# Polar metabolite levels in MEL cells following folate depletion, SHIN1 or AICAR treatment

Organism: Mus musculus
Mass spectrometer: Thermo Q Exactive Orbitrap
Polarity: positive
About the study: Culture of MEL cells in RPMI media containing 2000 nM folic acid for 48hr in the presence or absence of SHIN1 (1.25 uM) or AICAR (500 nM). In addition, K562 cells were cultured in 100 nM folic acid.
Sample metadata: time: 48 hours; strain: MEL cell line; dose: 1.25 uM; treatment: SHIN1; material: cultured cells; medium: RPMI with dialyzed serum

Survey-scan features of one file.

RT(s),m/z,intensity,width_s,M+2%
138,478.118,3.8e5,7,-
138,480.135,3.6e5,4,-
138,287.124,3.5e5,4,-
138,298.103,3.4e5,7,-
138,294.118,3.2e5,4,-
138,296.074,3.1e5,4,-
138,269.064,3.0e5,3,-
138,284.076,3.0e5,19,-
138,354.080,2.9e5,4,-
139,186.053,1.4e6,10,-
139,731.607,1.0e6,46,-
139,134.081,9.8e5,12,-
139,157.050,8.0e5,9,-
139,137.035,7.3e5,9,-
139,190.108,6.5e5,23,-
139,128.107,6.4e5,20,-
139,124.087,5.6e5,7,-
139,630.619,5.4e5,7,-
139,388.099,3.1e5,4,-
139,281.029,2.9e5,6,-
139,293.098,2.9e5,4,-
139,314.087,2.7e5,9,-
139,261.123,2.6e5,6,-
139,312.119,2.3e5,9,-
141,775.640,1.7e6,59,-
141,115.039,1.7e6,10,-
141,259.021,1.2e6,10,-
141,463.106,9.7e5,6,-
141,212.128,8.0e5,12,-
141,251.096,6.6e5,12,-
141,196.061,6.6e5,17,-
141,207.038,6.5e5,9,-
141,245.063,6.3e5,16,-
141,770.568,4.9e5,6,-
141,342.066,4.7e5,9,-
141,147.065,4.5e5,9,-
141,87.511,4.4e5,10,-
141,245.113,3.6e5,6,-
141,369.104,2.3e5,4,-
142,117.055,2.1e6,23,-
142,648.629,1.7e6,48,-
142,785.651,1.2e6,53,-
142,188.064,1.1e6,10,-
142,217.105,9.9e5,10,-
142,787.666,8.7e5,69,-
142,794.629,6.9e5,26,-
142,733.593,5.9e5,12,-
142,177.112,5.6e5,12,-
142,140.034,5.4e5,13,-
142,361.366,4.6e5,29,-
142,358.207,4.5e5,7,-
142,303.119,4.4e5,23,-
142,286.104,4.2e5,25,-
142,233.077,4.0e5,25,-
142,213.099,3.6e5,6,-
142,362.072,2.8e5,6,-
142,282.109,2.4e5,4,-
142,318.300,2.2e5,6,-
144,227.139,8.5e5,23,-
144,716.523,5.8e5,9,-
144,810.683,4.8e5,23,-
144,125.107,3.7e5,6,-
144,120.066,3.5e5,22,-
144,133.086,3.3e5,6,-
144,743.578,3.1e5,7,-
144,331.077,3.0e5,14,-
144,176.092,2.6e5,6,-
145,147.074,1.5e6,12,-
145,174.076,1.1e6,16,-
145,333.093,6.6e5,17,-
145,749.620,5.7e5,22,-
145,201.040,5.3e5,14,-
145,100.076,5.0e5,17,-
145,792.553,4.3e5,7,-
145,305.050,4.0e5,14,-
145,646.614,3.3e5,14,-
145,298.347,3.1e5,12,-
145,348.104,3.7e5,12,-
146,262.092,2.0e6,23,-
146,172.061,1.8e6,27,-
146,184.061,1.4e6,27,-
146,360.363,1.4e6,41,-
146,272.088,1.3e6,16,-
146,212.150,1.2e6,16,-
146,799.670,1.1e6,53,-
146,324.080,8.3e5,16,-
146,182.056,5.8e5,12,-
146,200.092,5.3e5,13,-
146,324.129,5.1e5,7,-
146,268.103,4.4e5,13,-
146,87.052,4.3e5,10,-
146,188.092,4.0e5,16,-
146,167.118,2.6e5,6,-
146,224.103,2.6e5,6,-
146,267.098,2.5e5,4,-
146,194.056,2.4e5,6,-
146,316.066,2.3e5,12,-
146,287.075,2.3e5,4,-
148,169.134,1.6e6,16,-
148,270.109,1.4e6,17,-
148,206.102,5.9e5,16,-
148,146.045,5.4e5,10,-
148,263.088,3.6e5,14,-
149,258.109,1.7e6,19,-
149,263.076,5.3e5,10,-
149,174.113,4.9e5,12,-
149,770.568,3.9e5,6,-
149,174.040,3.9e5,9,-
149,213.099,3.4e5,7,-
149,87.511,3.1e5,12,-
149,307.114,3.0e5,20,-
149,115.050,3.0e5,9,-
149,158.081,2.8e5,7,-
149,205.071,2.5e5,9,-
151,175.072,2.0e6,10,-
151,273.072,1.7e6,20,-
151,308.098,1.5e6,14,-
151,178.087,1.2e6,14,-
151,139.087,1.2e6,14,-
151,148.061,1.2e6,12,-
151,182.093,1.1e6,13,-
151,331.114,9.5e5,23,-
151,222.088,6.4e5,17,-
151,182.045,5.9e5,16,-
151,288.119,5.6e5,35,-
151,288.071,5.3e5,27,-
151,166.061,4.4e5,9,-
151,149.071,3.8e5,9,-
151,358.125,3.5e5,10,-
151,788.672,3.4e5,6,-
151,345.093,2.9e5,9,-
151,303.045,2.5e5,10,-
151,363.104,2.4e5,4,-
151,144.029,2.2e5,6,-
152,244.043,5.3e5,10,-
152,143.045,5.2e5,10,-
152,192.051,5.0e5,10,-
152,224.077,4.8e5,7,-
152,271.056,3.9e5,12,-
152,76.039,3.6e5,9,-
152,326.145,3.4e5,13,-
152,302.135,3.3e5,7,-
152,281.106,3.0e5,10,-
152,222.061,2.8e5,9,-
152,321.093,2.3e5,20,-
154,198.053,1.1e6,12,-
154,113.023,3.3e5,6,-
155,234.061,2.1e6,26,-
155,198.076,1.2e6,20,-
155,212.103,8.7e5,22,-
155,230.139,5.1e5,30,-
155,168.066,4.5e5,13,-
155,140.071,4.2e5,19,-
155,256.043,4.1e5,14,-
155,258.080,4.1e5,4,-
155,159.077,4.0e5,9,-
155,218.103,3.7e5,9,-
155,145.076,2.9e5,7,-
155,337.124,2.8e5,26,-
155,207.050,2.7e5,6,-
155,260.113,3.5e5,13,-
157,197.092,1.3e6,26,-
157,282.118,1.3e6,15,-
157,307.069,9.0e5,7,-
157,257.113,8.5e5,25,-
157,208.082,7.2e5,30,-
157,128.034,6.1e5,16,-
157,200.068,5.5e5,14,-
157,760.617,5.4e5,11,-
157,219.098,4.8e5,14,-
157,258.125,4.2e5,13,-
157,174.087,4.0e5,10,-
157,134.045,3.6e5,7,-
157,346.311,3.4e5,19,-
157,770.569,2.8e5,13,-
157,252.098,2.8e5,17,-
157,257.064,2.8e5,6,-
157,234.156,2.7e5,6,-
157,276.108,2.3e5,4,-
158,222.040,1.6e6,19,-
158,249.061,8.9e5,16,-
158,138.092,6.3e5,10,-
158,156.139,5.1e5,10,-
158,309.129,3.2e5,13,-
159,127.056,1.8e6,16,-
159,251.087,7.9e5,3,-
159,348.083,2.7e5,9,-
159,280.043,2.6e5,4,-
159,267.059,2.2e5,4,-
161,315.015,2.1e6,4,46
161,114.038,1.4e6,11,-
161,271.043,9.3e5,13,-
161,91.717,5.7e5,17,-
161,96.021,5.6e5,11,-
161,275.076,3.9e5,10,-
161,349.087,2.7e5,4,-
161,84.285,2.6e5,7,-
161,112.051,2.4e5,10,-
162,149.032,1.6e6,11,-
162,121.061,7.1e5,9,-
162,259.129,5.0e5,17,-
162,359.041,3.0e5,4,-
162,376.087,2.3e5,4,-
164,266.114,5.1e5,19,-
164,355.064,2.3e5,4,-
164,290.106,2.3e5,6,-
165,229.118,1.9e6,22,-
165,304.300,1.6e6,27,-
165,171.068,1.3e6,7,-
165,401.069,9.8e5,13,-
165,89.060,6.5e5,11,-
165,127.061,5.6e5,6,-
165,788.671,5.1e5,13,-
165,200.080,4.9e5,9,-
165,227.103,4.5e5,9,-
165,786.657,4.4e5,30,-
165,397.117,4.3e5,11,-
165,279.059,3.8e5,15,-
165,253.191,3.4e5,6,-
165,171.136,3.4e5,7,-
165,107.061,3.3e5,10,-
165,270.072,2.9e5,4,-
165,358.207,2.8e5,14,-
165,332.098,2.5e5,4,-
165,280.043,2.3e5,9,-
167,228.087,1.9e6,29,-
167,162.076,1.1e6,24,-
167,193.058,5.1e5,10,-
167,332.109,4.1e5,11,-
167,769.593,2.9e5,7,-
168,171.070,1.3e6,10,-
168,231.048,1.1e6,19,-
168,129.066,5.6e5,13,-
168,74.060,4.9e5,11,-
168,200.103,4.0e5,16,-
168,74.097,3.4e5,9,-
168,254.187,2.6e5,13,-
168,396.114,1.3e6,15,-
168,378.103,4.9e5,13,-
169,119.079,1.4e6,10,-
169,153.066,1.3e6,13,-
169,87.052,1.2e6,7,-
169,258.061,1.0e6,10,-
169,121.040,8.8e5,14,-
169,182.045,5.6e5,7,-
169,247.045,5.6e5,10,-
169,209.066,5.4e5,9,-
169,203.066,4.8e5,11,-
169,76.039,4.3e5,6,-
169,305.098,4.3e5,15,-
169,156.029,4.2e5,14,-
169,100.076,4.2e5,14,-
169,731.543,3.9e5,20,-
169,305.303,3.8e5,23,-
169,206.103,3.8e5,10,-
169,170.056,3.7e5,7,-
169,299.105,3.6e5,7,-
169,152.034,3.6e5,6,-
169,214.083,3.6e5,20,-
169,140.054,3.6e5,6,-
169,442.137,3.5e5,6,-
169,312.326,3.2e5,26,-
169,226.180,3.1e5,11,-
169,284.124,3.0e5,4,-
169,285.059,3.0e5,19,-
169,315.071,2.7e5,23,-
169,277.056,2.7e5,7,-
169,742.574,2.6e5,9,-
169,329.070,2.5e5,10,-
169,351.104,2.3e5,8,-
171,266.087,2.1e6,20,-
171,202.180,2.1e6,19,-
171,130.086,2.0e6,20,-
171,223.093,2.0e6,13,-
171,111.055,1.9e6,11,-
171,298.097,1.8e6,13,-
171,156.066,1.4e6,21,-
171,145.061,1.4e6,11,-
171,226.092,1.4e6,14,-
171,228.098,1.2e6,16,-
171,131.082,1.2e6,10,-
171,259.043,1.1e6,10,-
171,284.331,9.0e5,42,-
171,159.029,8.2e5,10,-
171,142.050,7.7e5,32,-
171,330.066,7.4e5,9,-
171,240.050,7.1e5,11,-
171,226.035,7.1e5,11,-
171,184.024,6.9e5,13,-
171,244.022,6.8e5,19,-
171,433.107,6.2e5,7,-
171,140.034,4.4e5,17,-
171,470.132,4.4e5,9,-
171,439.137,4.2e5,8,-
171,174.040,4.1e5,20,-
171,237.061,4.1e5,19,-
171,269.076,4.0e5,18,-
171,282.109,4.0e5,11,-
171,358.061,3.9e5,7,-
171,207.050,3.9e5,11,-
171,276.196,3.8e5,34,-
171,750.542,3.8e5,6,-
171,189.040,3.8e5,6,-
171,112.039,3.6e5,30,-
171,113.023,3.6e5,16,-
171,436.137,3.4e5,9,-
171,794.628,3.4e5,9,-
171,177.040,3.4e5,7,-
171,116.034,3.4e5,9,-
171,251.124,3.3e5,10,-
171,251.064,3.2e5,10,-
171,384.114,3.0e5,14,-
171,200.075,2.8e5,6,-
171,295.054,2.6e5,16,-
171,216.063,2.6e5,6,-
171,268.104,2.5e5,4,-
171,724.528,2.4e5,11,-
171,379.087,2.4e5,23,-
172,242.114,1.1e6,34,-
172,288.083,1.0e6,13,-
172,162.088,1.0e6,10,-
172,348.093,5.8e5,11,-
172,210.076,4.7e5,14,-
172,205.082,4.3e5,16,-
172,348.326,3.0e5,17,-
172,354.120,2.9e5,9,-
172,334.094,2.9e5,9,-
172,130.159,2.8e5,17,-
172,467.132,2.5e5,6,-
173,327.066,4.1e5,10,-
174,248.077,2.0e6,23,-
174,214.119,1.3e6,27,-
174,263.076,1.2e6,23,-
174,154.050,1.2e6,17,-
174,244.043,1.0e6,20,-
174,157.054,7.4e5,10,-
174,154.098,6.8e5,16,-
174,300.069,6.4e5,20,-
174,316.084,5.7e5,9,-
174,237.048,5.4e5,20,-
174,322.113,5.0e5,28,-
174,329.098,4.6e5,25,-
174,140.071,4.5e5,14,-
174,842.662,3.6e5,7,-
174,292.029,3.4e5,9,-
174,235.108,3.3e5,9,-
174,719.542,3.2e5,6,-
174,253.082,3.1e5,10,-
174,274.056,3.1e5,10,-
174,251.096,3.1e5,17,-
174,726.543,3.0e5,11,-
174,252.098,2.8e5,10,-
174,267.091,2.5e5,9,-
174,352.088,2.4e5,11,-
174,350.125,2.7e5,9,-
175,199.079,1.1e6,14,-
175,315.082,9.5e5,24,-
175,351.121,8.8e5,9,-
175,148.051,7.8e5,13,-
175,265.108,7.7e5,6,-
175,285.089,6.8e5,7,-
175,285.108,5.2e5,24,-
175,229.155,3.6e5,19,-
175,440.121,3.0e5,9,-
175,286.310,3.0e5,16,-
175,234.077,2.9e5,7,-
175,347.109,2.7e5,19,-
175,97.076,2.5e5,7,-
175,382.115,2.4e5,7,-
175,283.110,3.2e5,10,-
177,179.043,1.2e6,14,-
177,157.055,1.0e6,13,-
177,168.077,3.8e5,29,-
177,203.103,3.7e5,10,-
177,769.593,2.5e5,9,-
178,107.024,2.1e6,13,-
178,273.108,1.9e6,24,-
178,352.105,1.5e6,10,-
178,166.061,1.3e6,13,-
178,318.080,1.2e6,21,-
178,157.056,1.1e6,6,-
178,118.050,9.9e5,27,-
178,182.093,9.8e5,21,-
178,159.065,8.5e5,14,-
178,246.061,7.7e5,21,-
178,437.122,6.7e5,11,-
178,775.604,4.3e5,9,-
178,780.553,3.9e5,13,-
178,157.050,3.8e5,14,-
178,800.616,3.6e5,19,-
178,351.109,2.9e5,7,-
178,157.009,2.9e5,6,-
178,261.072,2.3e5,13,-
179,157.068,7.3e5,7,-
179,239.087,5.6e5,14,-
179,371.089,2.8e5,9,-
179,324.093,2.8e5,21,-
180,436.125,2.2e5,11,-
181,161.045,9.9e5,21,-
181,252.108,9.8e5,18,-
